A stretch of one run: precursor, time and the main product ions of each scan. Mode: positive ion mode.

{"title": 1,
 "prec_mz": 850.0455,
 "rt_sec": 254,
 "ions": [[848.2573, 103], [810.0196, 91], [809.0013, 158], [808.0019, 999], [768.0416, 96], [697.2101, 79], [668.5937, 82], [665.8263, 105], [594.6462, 162], [572.8952, 87], [529.2792, 115], [527.2582, 76], [448.3256, 78], [399.0410, 90], [328.9333, 107], [313.9571, 103], [261.1143, 98], [255.1188, 101]]}

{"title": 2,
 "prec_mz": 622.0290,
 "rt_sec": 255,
 "ions": [[622.0237, 999], [619.3354, 92], [602.5229, 83], [592.1702, 85], [558.0120, 102], [557.3074, 96], [542.1061, 84], [539.9993, 101], [510.5151, 144], [462.0373, 129], [426.0949, 84], [390.9513, 108], [376.8108, 88], [356.8716, 78], [341.1244, 116], [327.0284, 123], [307.1277, 76], [201.0977, 116]]}

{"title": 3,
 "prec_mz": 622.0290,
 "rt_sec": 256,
 "ions": [[622.0284, 999], [558.0130, 145], [556.1036, 121], [540.0121, 165], [529.1149, 117], [453.1143, 113], [439.0244, 122], [430.0399, 109], [419.1730, 127], [415.1443, 125], [340.0438, 100], [339.0893, 114], [338.1060, 117], [332.1682, 155], [251.0912, 113], [246.9233, 131], [215.0076, 147], [177.1247, 132]]}

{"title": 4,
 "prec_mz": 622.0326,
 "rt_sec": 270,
 "ions": [[622.0262, 999], [573.3275, 132], [561.9985, 149], [540.0046, 196], [536.9061, 186], [499.2903, 276], [480.0455, 144], [465.2390, 183], [422.8878, 152], [392.0884, 155], [377.9650, 132], [346.3848, 206], [337.1109, 162], [335.0613, 155], [300.9877, 179], [276.0949, 145], [265.1915, 152], [195.1254, 186]]}

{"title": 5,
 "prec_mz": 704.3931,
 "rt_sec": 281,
 "ions": [[685.3434, 141], [581.0422, 134], [564.9913, 146], [547.6293, 154], [540.0781, 144], [472.8115, 164], [472.4878, 164], [460.2007, 135], [369.1892, 182], [307.9883, 147], [275.1147, 152], [230.0964, 169], [229.0856, 271], [227.0724, 137], [224.9341, 134], [197.1543, 182], [185.0956, 999], [178.0893, 135]]}

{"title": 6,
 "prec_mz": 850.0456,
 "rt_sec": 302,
 "ions": [[814.3098, 125], [808.0084, 999], [799.4503, 125], [772.9727, 135], [733.1494, 143], [721.1817, 118], [664.0140, 128], [640.2692, 130], [627.4776, 130], [620.0583, 128], [615.5173, 130], [605.2596, 116], [577.5110, 128], [571.1574, 127], [379.0284, 159], [357.1655, 119], [312.0944, 150], [221.1314, 121]]}

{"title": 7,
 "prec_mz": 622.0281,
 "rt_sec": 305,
 "ions": [[622.0289, 999], [590.1799, 83], [527.0886, 92], [516.5748, 99], [490.2730, 84], [479.2443, 87], [477.1647, 83], [475.2233, 84], [467.2452, 88], [444.7719, 99], [443.2432, 133], [433.1852, 105], [425.1473, 111], [411.0579, 137], [289.1471, 95], [210.1419, 94], [210.1182, 190], [175.0680, 138]]}

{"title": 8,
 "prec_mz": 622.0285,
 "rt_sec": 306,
 "ions": [[622.0249, 999], [533.2494, 138], [526.2754, 124], [513.0963, 152], [512.2745, 162], [469.0258, 126], [463.1856, 148], [451.2542, 191], [449.2792, 142], [423.1592, 199], [407.0456, 211], [394.2122, 238], [393.2002, 140], [383.0989, 256], [373.9286, 215], [361.2022, 116], [264.9229, 150], [246.9184, 126]]}

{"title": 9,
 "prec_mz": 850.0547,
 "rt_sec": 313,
 "ions": [[846.4055, 143], [822.7299, 151], [808.0896, 141], [808.0047, 999], [744.4459, 157], [708.9507, 141], [703.1648, 196], [675.9827, 155], [668.1357, 141], [655.8113, 147], [634.6965, 141], [599.5804, 194], [505.1794, 194], [400.9294, 151], [397.9239, 218], [343.0909, 202], [321.1165, 149], [261.0948, 153]]}

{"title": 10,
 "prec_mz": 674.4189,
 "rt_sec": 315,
 "ions": [[631.4363, 186], [630.4423, 398], [619.1333, 169], [613.4067, 117], [612.4340, 107], [611.0403, 139], [516.9045, 136], [485.5176, 118], [481.2565, 112], [476.9835, 112], [380.0152, 122], [371.6833, 170], [293.9385, 170], [272.1808, 144], [230.0997, 249], [186.1042, 202], [185.1000, 999], [173.1053, 136]]}

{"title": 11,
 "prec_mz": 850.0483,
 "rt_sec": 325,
 "ions": [[808.0115, 999], [774.6561, 158], [740.3741, 112], [736.1032, 154], [723.3487, 151], [717.1618, 146], [702.1357, 163], [644.9430, 112], [628.4808, 117], [620.2791, 114], [599.1242, 122], [513.3759, 114], [497.0306, 124], [495.2533, 149], [385.1652, 141], [356.0641, 122], [338.1265, 120], [321.2147, 124]]}

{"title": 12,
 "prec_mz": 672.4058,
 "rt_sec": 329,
 "ions": [[672.4054, 207], [655.0886, 67], [631.4211, 95], [630.3983, 80], [629.4213, 283], [628.4872, 72], [628.4119, 564], [610.4182, 110], [458.9771, 81], [454.7122, 69], [373.1051, 101], [278.2533, 87], [231.0968, 75], [230.0966, 294], [221.1512, 68], [187.1012, 143], [186.1019, 270], [185.0989, 999]]}

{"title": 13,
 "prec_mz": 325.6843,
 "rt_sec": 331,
 "ions": [[323.1160, 328], [291.0302, 308], [287.1160, 312], [281.1568, 375], [278.1384, 410], [272.0894, 316], [264.2316, 347], [264.1498, 418], [252.1024, 382], [251.1411, 784], [236.1230, 371], [226.9360, 316], [215.1847, 418], [202.1081, 332], [190.0632, 340], [190.0255, 312], [186.1053, 862], [185.0999, 999]]}

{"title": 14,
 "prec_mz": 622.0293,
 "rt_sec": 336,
 "ions": [[622.0330, 999], [603.3414, 132], [589.7136, 167], [585.0085, 151], [558.0189, 177], [537.1261, 149], [514.7896, 132], [510.4704, 213], [498.9676, 217], [429.9391, 175], [399.1553, 164], [393.9756, 134], [381.9503, 204], [379.1432, 142], [320.0262, 241], [297.1117, 149], [295.2227, 140], [267.0820, 140]]}

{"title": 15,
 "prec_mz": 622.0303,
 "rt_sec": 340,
 "ions": [[622.0213, 999], [566.9466, 122], [559.0472, 137], [529.2723, 128], [517.0596, 111], [495.6728, 116], [488.2725, 164], [450.0775, 117], [443.3444, 114], [377.9223, 119], [348.2594, 129], [344.9391, 126], [311.1339, 120], [284.8743, 117], [268.2146, 146], [245.1599, 209], [216.8673, 111], [185.1341, 129]]}

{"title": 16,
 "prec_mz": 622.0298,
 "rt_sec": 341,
 "ions": [[622.0285, 999], [619.3290, 112], [602.4443, 120], [563.1886, 97], [540.0197, 120], [528.7946, 95], [528.1570, 108], [525.2818, 160], [472.9848, 112], [458.9058, 100], [457.0259, 108], [341.0560, 105], [340.2083, 112], [335.2129, 170], [331.9503, 143], [291.1280, 188], [283.1369, 165], [278.1031, 112]]}

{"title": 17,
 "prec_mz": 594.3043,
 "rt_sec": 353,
 "ions": [[570.4713, 69], [558.3195, 49], [536.2383, 50], [499.2655, 52], [496.8506, 53], [447.2703, 67], [437.1898, 80], [429.2848, 50], [408.7582, 53], [343.1661, 49], [332.1379, 65], [329.1393, 133], [313.1179, 47], [312.1260, 150], [311.1284, 999], [292.8955, 87], [267.1746, 50], [207.1495, 44]]}

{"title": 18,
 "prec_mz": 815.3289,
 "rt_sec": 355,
 "ions": [[815.3331, 999], [739.1328, 50], [718.9774, 51], [693.3199, 64], [626.2493, 54], [573.2744, 66], [558.2216, 53], [557.2292, 54], [551.1525, 62], [546.7150, 60], [539.1987, 113], [522.2908, 59], [490.2934, 54], [453.1796, 70], [421.3147, 57], [282.9814, 55], [236.9744, 59], [222.0121, 53]]}

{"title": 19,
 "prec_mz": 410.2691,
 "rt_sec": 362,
 "ions": [[410.2673, 999], [406.8719, 23], [395.2843, 19], [354.2004, 28], [327.2575, 30], [320.2863, 18], [294.9102, 18], [275.1764, 22], [271.1155, 17], [270.1538, 21], [270.1113, 108], [246.0517, 18], [244.1408, 20], [232.9587, 21], [231.0199, 33], [230.1728, 24], [219.0975, 19], [201.1281, 18]]}

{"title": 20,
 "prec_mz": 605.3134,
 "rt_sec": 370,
 "ions": [[530.8946, 101], [525.2902, 94], [519.2139, 100], [497.2186, 103], [489.1138, 341], [443.3336, 142], [346.9395, 142], [343.1494, 129], [331.6867, 192], [330.7779, 103], [328.0755, 138], [326.0348, 151], [325.1411, 999], [293.9842, 127], [242.2777, 138], [241.1476, 127], [209.0795, 133], [203.1076, 103]]}

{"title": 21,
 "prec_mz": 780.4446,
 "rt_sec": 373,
 "ions": [[778.4339, 99], [716.9474, 124], [511.0845, 124], [504.2940, 103], [501.2785, 432], [500.2738, 999], [499.1758, 110], [483.3343, 99], [473.1988, 109], [458.2317, 259], [457.2312, 633], [453.1908, 106], [343.1790, 86], [337.2696, 636], [305.0103, 100], [195.0052, 99], [184.0982, 115], [184.0732, 410]]}

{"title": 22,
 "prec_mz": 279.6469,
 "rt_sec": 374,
 "ions": [[277.2137, 180], [253.1463, 118], [246.9826, 134], [244.0960, 97], [243.1735, 123], [240.0982, 566], [236.1612, 77], [229.9804, 119], [228.9812, 114], [217.1633, 161], [211.9555, 49], [210.0868, 139], [200.1971, 168], [193.1189, 94], [184.0746, 999], [181.0221, 149]]}

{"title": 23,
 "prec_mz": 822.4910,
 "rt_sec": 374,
 "ions": [[647.3392, 34], [544.3185, 43], [544.2687, 63], [544.1569, 32], [543.3268, 318], [542.3226, 999], [520.0541, 36], [492.2366, 38], [484.2490, 201], [483.2491, 898], [443.2663, 33], [371.1728, 32], [359.2394, 34], [338.2762, 31], [337.2711, 82], [261.1209, 41], [241.1012, 38], [184.0726, 111]]}

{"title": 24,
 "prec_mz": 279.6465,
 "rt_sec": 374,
 "ions": [[277.2802, 146], [277.2147, 87], [275.1089, 136], [263.1977, 130], [257.1119, 103], [244.0277, 144], [240.2701, 109], [240.1008, 999], [231.1779, 154], [227.0206, 140], [211.1484, 211], [205.0951, 107], [204.0908, 150], [199.1548, 146], [193.1268, 136], [184.1333, 150], [182.0259, 132], [181.0238, 314]]}

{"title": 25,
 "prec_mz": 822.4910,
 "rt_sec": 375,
 "ions": [[623.1932, 51], [559.2768, 50], [545.7770, 56], [544.3250, 83], [543.3229, 286], [542.3188, 999], [497.0647, 66], [485.2601, 74], [484.2483, 195], [483.2472, 810], [457.2170, 96], [425.3092, 67], [374.1292, 49], [355.1375, 68], [348.2559, 51], [325.0941, 66], [248.1270, 49], [215.0155, 77]]}

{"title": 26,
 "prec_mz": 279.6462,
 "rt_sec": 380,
 "ions": [[273.0083, 565], [258.0348, 453], [256.9987, 415], [247.9932, 430], [243.0030, 380], [240.0974, 999], [236.9825, 392], [233.0863, 319], [229.9893, 304], [228.9796, 492], [228.0763, 515], [226.0190, 361], [224.1044, 446], [219.1029, 346], [210.9713, 442], [209.0950, 430], [192.9579, 553], [184.0801, 365]]}

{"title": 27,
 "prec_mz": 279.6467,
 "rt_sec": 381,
 "ions": [[276.0467, 319], [263.2433, 319], [262.0376, 340], [255.0008, 319], [246.9961, 299], [244.0342, 254], [241.1062, 328], [240.0998, 999], [240.0301, 503], [233.1617, 299], [228.9771, 807], [225.0388, 323], [224.1059, 553], [210.9692, 569], [196.0605, 352], [192.9569, 344], [184.0705, 524], [166.0649, 450]]}

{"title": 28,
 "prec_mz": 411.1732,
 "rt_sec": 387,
 "ions": [[411.1714, 460], [408.3025, 90], [393.1570, 96], [392.8946, 81], [361.8225, 83], [351.2611, 104], [334.8110, 95], [332.2215, 342], [331.2153, 999], [324.2114, 108], [313.2032, 298], [305.2035, 303], [287.1896, 473], [269.1787, 226], [261.2029, 143], [261.1697, 230], [243.1559, 82], [225.1506, 109]]}

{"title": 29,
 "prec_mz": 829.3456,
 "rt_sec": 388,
 "ions": [[829.3486, 999], [805.3470, 46], [725.2921, 97], [711.3269, 41], [704.4142, 45], [643.2440, 85], [639.2578, 98], [557.2164, 107], [553.2277, 120], [471.1877, 109], [451.1138, 65], [434.8691, 45], [399.1720, 154], [385.1426, 71], [381.1487, 86], [367.1351, 51], [273.0761, 49], [195.0606, 44]]}

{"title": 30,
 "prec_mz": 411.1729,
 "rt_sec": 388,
 "ions": [[411.1717, 439], [393.1716, 145], [387.1837, 103], [349.2232, 425], [337.2085, 100], [332.2171, 219], [331.2151, 999], [329.1453, 87], [327.1549, 136], [313.2091, 218], [305.1988, 340], [301.1523, 98], [287.1926, 464], [269.1788, 190], [261.1733, 438], [243.1603, 90], [217.0703, 105], [197.1291, 89]]}

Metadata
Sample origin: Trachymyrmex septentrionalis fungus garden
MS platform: maXis
Extract: dichloromethane/methanol
Material: fungus garden
Method: C18 reversed phase, ESI, maXis Q-TOF
Dataset: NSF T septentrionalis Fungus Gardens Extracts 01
